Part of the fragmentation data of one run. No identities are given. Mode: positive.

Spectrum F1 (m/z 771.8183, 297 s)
314.147,7
332.155,9
528.199,21
529.202,7
656.257,11
762.814,9
763.308,16
763.816,6
771.820,100

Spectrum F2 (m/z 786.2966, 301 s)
332.157,10
557.150,19
558.153,5
559.151,5
621.225,5
627.726,6
685.210,7
755.281,6
755.779,4
764.287,13
764.790,8
777.290,20
777.792,13
778.292,7
782.815,10
783.308,11
783.813,4
786.297,100

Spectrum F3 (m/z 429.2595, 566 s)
429.260,100
429.323,4

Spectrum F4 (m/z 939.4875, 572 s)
158.967,4
226.954,6
935.982,5
936.479,5
937.486,4
939.490,100

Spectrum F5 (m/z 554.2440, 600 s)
502.258,5
536.233,15
537.238,9
554.245,100

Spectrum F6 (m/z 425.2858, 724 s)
425.287,100
425.353,8

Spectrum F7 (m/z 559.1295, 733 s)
207.033,6
208.034,3
209.031,2
223.064,6
224.066,3
225.044,1
225.061,2
267.000,8
268.000,5
268.996,3
281.051,6
282.051,4
283.049,3
284.050,1
285.045,1
286.010,1
343.014,1
355.069,5
356.070,7
357.067,7
358.068,2
559.130,100

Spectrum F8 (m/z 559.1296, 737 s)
207.033,8
208.034,2
209.030,3
223.065,7
224.065,3
225.064,2
227.041,2
266.999,10
267.998,5
268.997,4
281.050,5
282.050,5
283.049,6
285.008,2
355.068,5
356.070,5
357.068,7
358.071,4
559.130,100

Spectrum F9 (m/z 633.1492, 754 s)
207.033,3
208.034,2
209.030,1
223.064,5
224.065,2
225.044,1
225.062,1
266.999,8
267.999,3
268.997,3
281.051,6
282.052,4
283.048,3
285.009,1
341.018,4
342.018,2
343.016,2
355.069,11
356.070,7
357.067,7
358.067,2
633.149,100

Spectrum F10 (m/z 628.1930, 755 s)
147.068,4
207.033,24
208.034,4
223.064,36
224.065,4
225.044,4
266.999,56
267.999,11
268.997,7
281.051,42
282.052,8
283.049,5
285.009,7
299.061,6
341.017,28
342.018,8
343.015,6
355.070,100
356.070,25
357.068,16
371.101,5
429.088,4

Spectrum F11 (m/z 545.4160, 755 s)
200.952,4
405.297,23
406.299,10
449.322,5
545.416,100

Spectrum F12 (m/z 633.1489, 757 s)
207.033,4
208.034,1
209.030,1
223.064,5
224.065,2
225.062,2
266.999,8
268.000,3
268.996,3
281.051,6
282.051,3
283.049,3
341.017,3
342.018,2
343.016,2
355.069,10
356.070,6
357.067,7
358.068,2
581.398,1
599.408,1
633.149,100

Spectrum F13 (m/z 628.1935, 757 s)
147.068,4
149.046,4
207.033,24
223.064,35
224.065,6
225.060,4
266.999,56
267.999,10
268.997,6
281.051,45
282.052,7
283.049,6
285.010,8
299.061,6
341.017,30
342.018,9
343.015,5
355.070,100
356.070,27
357.067,16
371.101,4
429.088,6

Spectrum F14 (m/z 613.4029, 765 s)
229.118,1
273.107,1
473.284,11
474.287,2
613.405,100

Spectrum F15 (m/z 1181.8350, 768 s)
591.423,32
592.426,10
593.428,2
613.405,100
614.408,29
615.410,4

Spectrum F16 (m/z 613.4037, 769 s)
273.108,1
473.284,11
474.288,2
613.405,100

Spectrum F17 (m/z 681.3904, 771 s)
200.953,2
273.106,1
301.212,1
337.273,1
411.188,2
473.285,4
495.265,1
613.404,100
613.602,1
614.408,36
615.410,8
635.387,11
636.389,4
677.177,1

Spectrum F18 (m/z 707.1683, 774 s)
147.068,1
207.033,2
223.065,3
224.065,1
225.062,1
266.999,4
268.000,2
268.997,1
281.051,5
282.052,2
283.049,2
341.017,5
342.018,4
343.016,3
355.070,9
356.070,6
357.068,5
358.067,1
429.089,1
430.088,1
431.086,1
707.168,100

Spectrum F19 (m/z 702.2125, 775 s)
147.068,7
207.033,18
223.064,29
224.065,4
267.000,33
268.000,7
268.997,5
281.052,40
282.052,9
283.049,6
285.010,4
299.062,5
341.018,57
342.018,15
343.016,9
355.070,100
356.071,26
357.068,16
359.028,5
371.101,8
429.088,13
430.088,4

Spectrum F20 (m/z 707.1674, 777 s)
207.033,5
223.065,8
224.065,2
225.062,2
266.998,9
268.001,3
268.996,3
281.051,13
282.052,4
283.050,3
341.017,11
342.017,6
343.015,7
355.069,20
356.070,10
357.066,9
358.068,3
360.030,2
429.087,2
430.089,2
431.087,2
707.168,100

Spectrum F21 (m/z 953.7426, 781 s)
158.967,3
226.953,3
297.297,2
529.434,3
613.404,3
953.745,100

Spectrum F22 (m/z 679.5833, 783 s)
158.966,8
200.953,28
216.942,6
226.950,9
281.049,5
336.925,13
351.286,100
352.289,24
353.287,5
413.266,8
613.405,31
614.407,21
617.120,5
632.132,5
676.138,6
677.085,61
677.195,7

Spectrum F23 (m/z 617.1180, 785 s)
207.033,8
208.034,2
209.031,2
223.064,7
224.065,3
225.044,1
225.060,2
266.999,2
267.999,2
281.051,20
282.051,10
283.049,8
284.051,1
299.062,2
355.070,8
356.070,5
357.068,5
358.069,1
473.286,1
613.403,7
614.408,4
617.118,100

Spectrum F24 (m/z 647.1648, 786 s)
147.068,1
207.033,2
208.034,1
223.064,3
224.065,1
237.079,10
238.081,3
239.077,3
266.999,7
267.999,3
268.997,3
281.051,7
282.052,3
283.049,3
341.018,4
342.018,2
343.016,2
355.070,12
356.070,8
357.067,8
358.068,2
647.165,100

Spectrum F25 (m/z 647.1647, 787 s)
147.067,1
207.034,2
208.033,1
221.085,1
223.064,3
237.080,10
238.081,4
239.077,3
267.000,8
268.000,4
268.997,3
281.051,7
282.053,4
283.049,4
341.018,5
342.018,3
343.016,3
355.070,11
356.071,6
357.067,8
358.068,2
647.165,100

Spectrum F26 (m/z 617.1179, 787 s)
207.033,5
208.034,2
209.031,1
223.064,4
224.065,2
267.000,3
267.998,1
281.051,17
282.052,7
283.049,6
284.050,2
299.061,2
300.060,1
355.069,7
356.069,3
357.066,5
358.068,2
473.285,1
613.405,8
614.408,5
615.407,1
617.118,100

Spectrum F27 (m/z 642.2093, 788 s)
147.068,6
207.033,13
221.085,8
223.065,19
237.080,63
238.080,12
266.999,48
267.999,15
268.997,6
281.051,57
282.052,11
283.049,8
285.009,6
299.063,6
341.018,31
342.018,8
343.015,6
355.070,100
356.070,28
357.068,14
359.027,5
429.088,7

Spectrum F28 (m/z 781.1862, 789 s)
147.068,1
207.033,2
223.064,3
224.065,1
266.999,5
268.000,2
268.997,1
281.051,7
282.052,3
283.049,2
299.062,1
341.018,7
342.018,3
343.016,2
355.069,14
356.070,7
357.068,4
358.068,1
371.100,1
429.088,2
430.089,1
781.187,100

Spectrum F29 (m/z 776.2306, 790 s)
147.068,7
207.033,12
221.085,4
223.064,19
266.999,29
268.000,6
281.051,46
282.052,11
283.049,6
297.082,4
299.062,4
341.018,49
342.018,11
343.015,7
355.070,100
356.070,28
357.068,13
359.028,7
371.101,9
415.036,5
429.088,14
430.089,5

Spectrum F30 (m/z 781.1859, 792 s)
147.068,2
207.034,3
223.064,5
266.999,8
268.000,3
268.996,2
281.051,11
282.052,5
283.049,3
299.061,2
341.017,12
342.019,5
343.015,4
355.069,21
356.070,12
357.067,9
358.067,2
371.100,2
429.087,4
430.088,2
431.086,2
781.186,100

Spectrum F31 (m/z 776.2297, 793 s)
147.068,8
207.033,16
221.083,5
223.064,26
266.999,30
268.000,9
268.995,5
281.051,54
282.051,17
283.049,6
297.083,7
299.062,9
341.017,52
342.018,20
343.015,6
355.069,100
356.069,33
357.068,15
359.028,5
371.101,12
415.036,7
429.087,12

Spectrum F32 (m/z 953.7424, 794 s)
193.053,2
200.955,3
226.952,2
277.150,1
297.296,3
298.297,2
311.312,1
445.336,1
953.744,100

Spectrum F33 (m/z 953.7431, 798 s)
200.953,2
226.953,3
297.296,5
310.928,2
311.311,2
439.218,2
440.222,1
529.429,2
530.431,1
951.852,2
953.744,100

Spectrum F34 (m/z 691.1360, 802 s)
207.033,4
208.034,1
216.942,1
223.064,4
224.064,2
266.999,8
268.000,4
268.996,3
281.052,9
282.051,4
283.049,4
285.010,1
299.062,1
341.017,1
342.018,1
355.070,14
356.071,10
357.067,8
358.068,3
429.088,1
689.225,1
691.137,100

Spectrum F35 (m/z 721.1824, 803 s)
147.068,1
207.033,3
223.064,2
237.080,13
238.081,3
239.078,2
266.999,6
268.000,2
268.997,2
281.051,6
282.052,3
283.050,2
341.018,10
342.018,5
343.016,4
355.070,12
356.071,8
357.068,6
429.088,2
430.089,2
431.087,2
721.184,100

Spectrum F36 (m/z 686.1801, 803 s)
207.033,21
208.034,4
223.064,29
224.065,7
225.061,5
237.080,8
266.999,43
268.000,10
268.997,5
281.051,63
282.051,12
283.049,9
285.010,6
297.081,6
299.061,9
341.017,11
355.070,100
356.070,29
357.067,17
371.100,6
429.088,7
430.089,4

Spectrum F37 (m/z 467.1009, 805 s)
147.068,9
148.071,2
149.066,2
190.942,2
207.032,4
208.036,3
209.030,2
216.942,2
221.088,1
281.052,1
325.988,4
326.984,3
341.018,6
342.017,18
343.015,13
344.016,2
345.014,2
360.029,2
361.023,2
467.101,100

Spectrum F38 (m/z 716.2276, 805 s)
147.068,9
207.033,13
221.084,8
223.064,13
237.079,69
238.080,12
239.078,7
266.999,35
267.999,7
281.051,39
282.052,7
283.050,7
341.017,69
342.017,17
343.016,13
355.069,100
356.070,26
357.067,15
359.027,7
371.100,8
429.087,18
430.088,8

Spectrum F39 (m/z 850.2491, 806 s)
147.068,5
207.033,8
221.085,5
223.065,15
267.000,25
267.999,4
281.051,34
282.052,8
283.049,4
297.083,4
299.062,4
341.018,42
342.018,12
343.015,7
355.070,100
356.070,33
357.068,17
358.069,4
359.028,4
371.101,12
429.088,17
430.089,6

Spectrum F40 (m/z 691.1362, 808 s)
207.033,5
208.034,2
209.030,2
216.942,2
223.064,7
224.065,3
225.061,2
266.999,5
268.000,3
268.996,3
281.051,12
282.052,7
283.049,4
299.061,2
341.017,3
355.069,15
356.071,9
357.067,8
358.069,2
429.090,1
430.089,2
691.137,100

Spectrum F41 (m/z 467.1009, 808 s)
147.067,9
148.070,7
190.941,7
329.244,5
341.017,6
342.018,11
343.017,14
344.012,6
467.101,100

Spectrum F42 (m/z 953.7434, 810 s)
158.966,2
200.953,2
226.953,3
238.080,2
297.297,2
311.316,4
445.331,2
529.428,1
948.230,2
949.217,2
953.744,100

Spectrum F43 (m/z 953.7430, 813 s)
179.003,2
200.953,2
226.952,2
237.080,3
238.081,1
277.143,2
297.298,2
298.300,1
312.317,2
381.390,1
445.334,2
949.226,1
949.813,2
953.744,100

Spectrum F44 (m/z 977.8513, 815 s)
158.966,2
200.954,4
226.952,3
355.068,2
937.858,3
938.864,2
939.864,4
975.143,2
976.265,2
977.853,100

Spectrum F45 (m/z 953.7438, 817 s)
193.018,2
200.953,2
226.954,3
237.080,13
238.081,3
239.078,2
297.297,2
311.313,2
312.312,1
355.069,1
381.389,1
529.426,1
949.819,1
950.825,2
951.730,1
951.820,2
951.884,1
953.745,100

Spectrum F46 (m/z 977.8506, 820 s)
158.966,3
179.005,2
200.954,3
226.952,5
355.068,3
937.860,2
938.859,2
939.867,2
940.867,2
973.227,2
974.232,2
975.226,3
977.853,100

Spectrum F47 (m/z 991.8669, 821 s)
158.965,5
200.952,11
221.084,11
226.954,11
281.050,7
341.017,5
355.070,6
357.068,8
541.121,12
929.225,5
956.216,6
987.248,24
988.246,33
989.194,35
989.239,29
990.190,41
990.244,25
991.867,100

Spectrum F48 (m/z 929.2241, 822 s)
207.033,2
221.085,2
223.065,3
266.999,7
268.000,2
268.996,2
281.051,10
282.052,3
283.049,2
341.018,12
342.018,7
343.016,4
355.070,29
356.070,13
357.068,8
358.068,2
371.101,4
372.101,2
429.088,6
430.088,3
431.085,3
929.225,100

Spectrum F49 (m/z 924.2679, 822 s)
147.068,5
207.034,6
221.086,5
223.065,10
267.000,18
268.000,4
281.052,28
282.052,6
283.049,4
297.083,3
341.018,44
342.018,11
343.016,7
355.070,100
356.071,26
357.068,15
359.028,4
371.101,14
372.101,5
429.088,20
430.089,7
431.087,4

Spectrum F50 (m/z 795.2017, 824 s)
147.068,2
207.033,2
223.064,2
237.080,13
238.080,4
239.077,2
266.999,7
268.000,2
281.051,12
282.052,4
283.049,3
341.017,11
342.017,5
343.015,4
355.069,18
356.070,9
357.068,7
371.100,2
429.087,3
430.088,2
431.087,2
795.202,100

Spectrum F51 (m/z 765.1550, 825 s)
207.033,4
223.064,6
224.065,2
266.999,9
268.000,3
268.997,2
281.051,11
282.051,4
283.048,3
285.009,2
341.017,8
342.017,4
343.015,3
355.069,25
356.070,13
357.067,10
358.067,2
371.101,2
372.100,1
429.088,2
430.088,2
765.155,100

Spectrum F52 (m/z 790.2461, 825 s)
147.068,9
207.033,10
221.086,8
223.064,10
237.080,68
238.081,10
266.999,29
268.000,7
281.051,55
282.052,10
283.050,7
299.061,6
341.017,63
342.018,17
343.015,10
355.069,100
356.070,28
357.067,15
359.028,6
371.101,11
415.036,8
429.088,18

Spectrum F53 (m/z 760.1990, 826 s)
147.067,4
207.033,15
223.064,25
224.064,5
225.045,4
266.999,34
268.000,9
268.997,5
281.051,42
282.052,8
283.049,5
285.009,4
297.082,4
299.062,4
341.017,26
342.018,6
343.015,4
355.070,100
356.070,28
357.068,13
371.100,8
429.088,13

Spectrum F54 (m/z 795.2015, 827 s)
147.068,3
207.033,3
223.064,3
237.080,16
238.081,4
239.078,3
266.999,8
267.999,3
268.997,2
281.051,12
282.052,5
283.049,3
341.017,14
342.018,6
343.016,5
355.070,22
356.070,10
357.068,8
358.068,2
429.088,3
430.090,2
795.203,100

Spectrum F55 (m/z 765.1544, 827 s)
207.033,8
208.034,2
223.064,9
224.065,3
266.999,12
267.999,5
268.998,3
281.051,17
282.052,6
283.048,4
285.009,2
341.018,8
342.018,4
343.015,3
355.070,36
356.071,14
357.068,11
358.068,4
371.100,3
429.088,3
430.088,3
765.156,100

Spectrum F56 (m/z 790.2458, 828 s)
147.068,10
207.033,10
221.085,9
223.064,11
237.080,62
238.080,11
267.000,23
268.000,9
281.051,58
282.052,13
283.048,8
341.018,51
342.019,15
343.015,10
355.070,100
356.071,24
357.068,16
359.027,8
371.101,9
415.037,7
429.089,18
430.088,7

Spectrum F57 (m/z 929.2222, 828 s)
207.034,6
223.064,4
266.999,8
267.998,4
281.051,15
282.052,5
283.048,4
299.063,2
341.017,20
342.018,8
343.016,5
355.070,37
356.070,15
357.068,12
358.068,4
371.101,5
372.102,4
373.100,3
429.089,9
430.088,5
431.085,7
929.224,100

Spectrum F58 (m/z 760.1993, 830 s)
207.033,23
208.035,4
223.064,38
224.065,6
225.043,5
225.061,4
266.999,42
268.000,8
281.051,59
282.052,12
283.050,7
285.009,6
297.082,5
299.061,9
341.018,26
342.018,7
355.070,100
356.070,26
357.068,19
371.101,10
429.088,14
430.088,6

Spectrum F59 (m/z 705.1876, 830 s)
200.952,3
207.033,5
223.065,4
237.080,7
266.998,15
267.999,6
268.997,4
281.050,19
282.052,8
283.049,6
300.919,5
341.017,9
342.018,11
343.015,6
355.069,23
356.070,22
357.068,9
358.066,3
359.062,3
368.905,3
430.086,3
705.189,100

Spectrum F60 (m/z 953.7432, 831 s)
158.965,2
193.053,2
200.953,1
226.952,2
237.080,6
297.298,2
311.310,2
445.337,1
530.431,1
950.160,1
950.821,2
953.745,100

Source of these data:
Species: Streptomyces
Acquired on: Bruker maXis ESI Quadrupole TOF
Study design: Extracts of many Streptomyces strains, mostly insect-associated, were profiled by untargeted LC-MS metabolomics to compare chemical diversity. Each run is a different strain grown on agar, so the design is a strain survey without defined replicate groups.
Extract: methanol, solid phase extraction
Medium: YPM agar
Material: agar culture extract
